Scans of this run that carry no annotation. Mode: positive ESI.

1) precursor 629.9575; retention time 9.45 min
[117.092 [100], 185.129 [83], 90.976 [63], 372.167 [55], 145.049 [54], 227.210 [52], 232.206 [50], 158.968 [49], 214.153 [49], 243.171 [49], 254.011 [49], 256.829 [48], 365.786 [48], 432.881 [46], 177.125 [45], 224.883 [44], 628.454 [44], 163.078 [43], 262.206 [43], 197.224 [41], 222.880 [41], 307.243 [41], 452.763 [41], 487.318 [41], 613.876 [41], 322.245 [40], 342.914 [40], 546.849 [39], 621.847 [39], 151.118 [38], 209.153 [38], 115.116 [38], 184.897 [38], 226.950 [38], 281.259 [38], 290.878 [37]]

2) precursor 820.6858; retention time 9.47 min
[281.252 [100], 282.259 [77], 307.261 [77], 295.278 [71], 485.810 [69], 309.247 [68], 254.846 [64], 177.112 [62], 395.944 [60], 820.694 [60], 563.373 [59], 158.969 [59], 813.909 [58], 178.899 [56], 311.250 [56], 329.239 [55], 167.140 [54], 447.447 [54], 243.146 [53], 461.186 [52], 380.787 [51], 164.920 [50], 737.478 [50], 269.252 [49], 274.894 [49], 242.845 [48], 817.015 [48], 377.119 [47], 752.688 [47], 342.776 [46], 395.782 [44], 812.589 [44], 242.966 [43], 318.875 [43], 475.299 [42], 567.646 [42]]

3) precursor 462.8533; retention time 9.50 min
[226.952 [100], 158.964 [65], 171.113 [56], 192.171 [54], 90.976 [53], 296.862 [46], 82.988 [43], 293.872 [43], 190.902 [42], 308.957 [41], 324.906 [41], 265.196 [39], 232.097 [39], 264.927 [38], 460.285 [38], 228.901 [36], 271.982 [36], 372.927 [33], 387.113 [32], 292.854 [31], 426.392 [31], 243.949 [19], 161.117 [18], 294.009 [18], 284.810 [16], 289.824 [10], 232.945 [6], 340.404 [6]]

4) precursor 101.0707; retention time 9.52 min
[101.071 [100], 99.534 [12]]

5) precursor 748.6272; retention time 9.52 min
[748.628 [100], 281.247 [75], 253.211 [15], 267.239 [14], 254.221 [13], 282.250 [13], 184.888 [12], 745.054 [12], 177.111 [11], 139.116 [11], 652.651 [11], 668.648 [10], 89.058 [10], 133.086 [10], 309.281 [9], 411.770 [9], 95.083 [9], 301.272 [9], 308.914 [9], 301.155 [9], 744.548 [9], 219.212 [8], 172.875 [8], 326.264 [8], 496.705 [8], 263.240 [8], 397.757 [8], 746.597 [8], 310.163 [8], 320.862 [8], 518.022 [8], 216.931 [8], 237.215 [8], 337.100 [8], 442.860 [8], 486.830 [8]]

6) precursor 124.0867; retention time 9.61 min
[124.089 [100], 123.092 [17], 123.963 [14], 124.036 [13], 124.157 [3]]

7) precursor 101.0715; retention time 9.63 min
[101.071 [100]]

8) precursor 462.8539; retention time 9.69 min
[158.966 [100], 226.951 [92], 90.977 [91], 337.115 [43], 184.891 [42], 113.128 [40], 227.954 [37], 177.114 [35], 350.811 [35], 153.025 [34], 175.017 [34], 294.950 [33], 160.975 [31], 228.895 [29], 184.211 [28], 461.224 [28], 449.394 [27], 265.040 [26], 392.825 [26], 191.067 [26], 329.876 [25], 420.787 [25], 346.790 [24], 358.884 [24], 265.192 [22], 324.949 [19], 296.900 [17], 227.213 [10], 179.184 [9], 82.986 [6], 99.065 [4], 404.062 [4]]

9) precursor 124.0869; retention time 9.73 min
[124.087 [100], 83.060 [11]]

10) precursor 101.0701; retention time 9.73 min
[101.071 [100]]

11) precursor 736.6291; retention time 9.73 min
[269.247 [100], 430.921 [33], 734.436 [28], 216.940 [28], 422.746 [22], 362.923 [22], 158.965 [18], 332.832 [17], 495.439 [16], 547.797 [16], 465.224 [16], 175.133 [15], 255.235 [15], 481.380 [15], 594.754 [15], 691.692 [15], 733.665 [15], 271.253 [14], 312.330 [14], 385.776 [14], 393.207 [14], 398.272 [14], 496.975 [14], 604.632 [14], 733.618 [14], 227.192 [14], 504.350 [14], 323.141 [13], 342.873 [13], 680.528 [13], 721.536 [13], 577.396 [13], 227.954 [13], 352.805 [13], 688.773 [13], 692.403 [13]]

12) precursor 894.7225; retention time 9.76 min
[281.248 [100], 894.712 [43], 111.084 [26], 282.255 [24], 263.240 [23], 90.978 [17], 296.259 [17], 841.894 [17], 381.353 [16], 538.586 [15], 175.138 [15], 177.109 [15], 269.251 [15], 284.270 [15], 117.089 [14], 133.091 [14], 732.266 [14], 764.644 [14], 841.582 [14], 842.921 [14], 879.591 [14], 118.091 [14], 492.288 [14], 221.141 [14], 255.159 [14], 541.714 [14], 669.949 [13], 829.750 [13], 226.955 [13], 285.928 [13], 295.254 [13], 853.556 [13], 89.060 [12], 277.202 [12], 279.172 [12], 371.166 [12]]

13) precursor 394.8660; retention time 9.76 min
[226.950 [100], 90.976 [67], 377.323 [23], 190.919 [17], 120.990 [16], 327.864 [16], 158.966 [15], 240.854 [15], 159.968 [14], 227.960 [14], 132.988 [14], 350.795 [13], 377.361 [13], 243.245 [13], 182.891 [12], 252.875 [12], 150.149 [12], 228.972 [9], 322.255 [9], 353.122 [9], 346.797 [9], 184.888 [8], 327.037 [6], 185.218 [6], 349.817 [5]]

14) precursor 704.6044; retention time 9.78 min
[281.247 [100], 704.605 [100], 284.807 [37], 133.085 [27], 107.970 [26], 225.183 [25], 429.521 [25], 213.188 [24], 219.109 [24], 219.212 [24], 282.249 [24], 296.793 [24], 645.237 [24], 362.891 [23], 701.020 [23], 177.114 [23], 397.317 [23], 250.227 [22], 446.314 [22], 494.824 [22], 660.557 [22], 140.081 [22], 369.884 [22], 185.156 [21], 222.139 [21], 226.953 [21], 261.209 [21], 298.865 [21], 253.219 [20], 352.813 [20], 231.192 [20], 283.169 [20], 593.655 [20], 147.120 [20], 173.158 [19], 237.233 [19]]

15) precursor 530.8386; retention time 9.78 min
[226.952 [100], 158.966 [92], 160.973 [54], 248.087 [37], 300.838 [37], 361.121 [37], 160.900 [36], 228.961 [32], 192.946 [29], 282.978 [28], 352.790 [28], 282.820 [27], 486.896 [27], 269.819 [27], 444.787 [26], 133.084 [25], 465.391 [25], 284.820 [24], 330.241 [24], 362.932 [24], 185.887 [23], 227.141 [23], 184.883 [22], 200.955 [22], 227.285 [22], 364.088 [22], 365.136 [20], 336.932 [19], 207.008 [16], 353.796 [15], 252.875 [11], 481.826 [11], 439.745 [10], 442.727 [4]]

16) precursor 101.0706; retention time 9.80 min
[101.071 [100]]

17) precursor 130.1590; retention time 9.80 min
[130.161 [100], 99.512 [26], 89.539 [25], 111.275 [8]]

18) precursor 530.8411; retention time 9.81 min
[226.953 [100], 120.004 [65], 326.912 [61], 227.957 [56], 200.859 [55], 283.313 [54], 107.968 [50], 362.932 [50], 120.989 [48], 295.087 [45], 440.875 [45], 192.904 [44], 352.802 [44], 274.904 [43], 338.957 [43], 493.432 [43], 529.194 [43], 483.844 [41], 268.817 [40], 366.802 [40], 311.134 [38], 422.893 [38], 334.848 [36], 415.774 [35], 256.957 [35], 213.226 [33], 257.132 [33], 324.805 [33], 367.247 [32], 294.947 [31], 130.158 [30], 158.965 [30], 353.844 [30], 396.897 [30], 462.347 [30], 132.985 [28]]

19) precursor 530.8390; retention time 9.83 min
[158.964 [100], 226.949 [73], 342.773 [43], 200.959 [42], 294.929 [35], 88.979 [35], 260.856 [34], 286.884 [34], 322.812 [32], 326.900 [32], 316.822 [30], 308.872 [30], 216.934 [29], 337.856 [28], 378.826 [27], 416.937 [26], 434.781 [25], 442.776 [25], 301.924 [25], 394.015 [25], 335.889 [24], 415.769 [24], 420.819 [24], 470.163 [24], 243.955 [23], 312.826 [23], 486.856 [23], 165.095 [22], 310.839 [18], 395.789 [18], 376.879 [17], 527.443 [17], 394.844 [16]]

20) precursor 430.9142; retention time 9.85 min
[226.950 [100], 158.963 [29], 90.976 [23], 152.068 [17], 298.872 [16], 306.216 [14], 120.984 [14], 246.842 [13], 262.071 [12], 415.271 [12], 216.931 [12], 182.902 [11], 306.139 [11], 327.821 [11], 184.883 [10], 227.072 [10], 339.854 [9], 362.930 [9], 365.136 [9], 296.865 [8], 234.888 [7], 414.238 [6]]

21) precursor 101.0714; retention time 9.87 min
[101.071 [100]]

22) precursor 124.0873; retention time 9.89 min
[124.088 [100], 124.040 [22], 123.093 [14], 123.964 [13], 124.115 [11]]

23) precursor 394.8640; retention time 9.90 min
[226.952 [100], 158.962 [86], 90.979 [84], 329.241 [43], 174.939 [40], 377.323 [39], 346.783 [32], 227.951 [31], 139.076 [31], 271.166 [31], 326.991 [27], 378.324 [25], 265.254 [25], 266.989 [23], 184.889 [18], 366.943 [18], 393.227 [15], 355.151 [4]]

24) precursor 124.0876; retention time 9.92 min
[124.088 [100], 105.951 [6], 112.151 [3]]

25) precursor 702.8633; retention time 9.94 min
[226.953 [100], 699.488 [91], 698.975 [67], 699.009 [54], 430.914 [52], 219.062 [28], 700.000 [28], 172.118 [27], 431.914 [26], 698.480 [25], 448.934 [25], 201.959 [25], 470.793 [25], 566.891 [24], 140.072 [22], 636.706 [22], 284.901 [22], 90.976 [22], 294.938 [20], 177.112 [18], 566.817 [18], 592.667 [18], 581.838 [18], 362.934 [17], 631.895 [17], 392.738 [16], 393.014 [16], 633.470 [16], 346.808 [16], 432.906 [16], 524.344 [16], 700.506 [16], 550.812 [15], 699.555 [15], 461.980 [14], 621.410 [14]]

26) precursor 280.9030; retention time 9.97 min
[259.895 [100], 226.890 [89], 109.993 [76], 84.964 [75], 249.906 [75], 200.873 [74], 266.920 [71], 208.856 [69], 254.896 [68], 208.900 [64], 279.075 [64], 90.976 [61], 256.899 [61], 184.886 [60], 269.946 [60], 177.861 [59], 261.926 [58], 261.894 [57], 209.035 [55], 98.962 [54], 141.984 [53], 240.882 [53], 259.118 [51], 277.911 [51], 218.859 [49], 207.099 [48], 153.877 [47], 204.882 [47], 122.117 [46], 229.903 [46], 275.949 [46], 245.906 [45], 263.889 [45], 172.865 [44], 236.872 [43], 208.877 [41]]

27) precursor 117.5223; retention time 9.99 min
[97.025 [100], 82.011 [83], 96.008 [79], 106.021 [76], 90.949 [73], 108.982 [72], 99.951 [70], 100.919 [70], 100.023 [69], 113.963 [69], 99.003 [46], 107.883 [46], 110.133 [8]]

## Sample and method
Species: Homo sapiens
MS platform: maXis
Treatment: personal products resumed
Clinical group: healthy
Time: week 9
Material: skin swab, Armpit
Method: C18 positive ESI, maXis Q-TOF
Title: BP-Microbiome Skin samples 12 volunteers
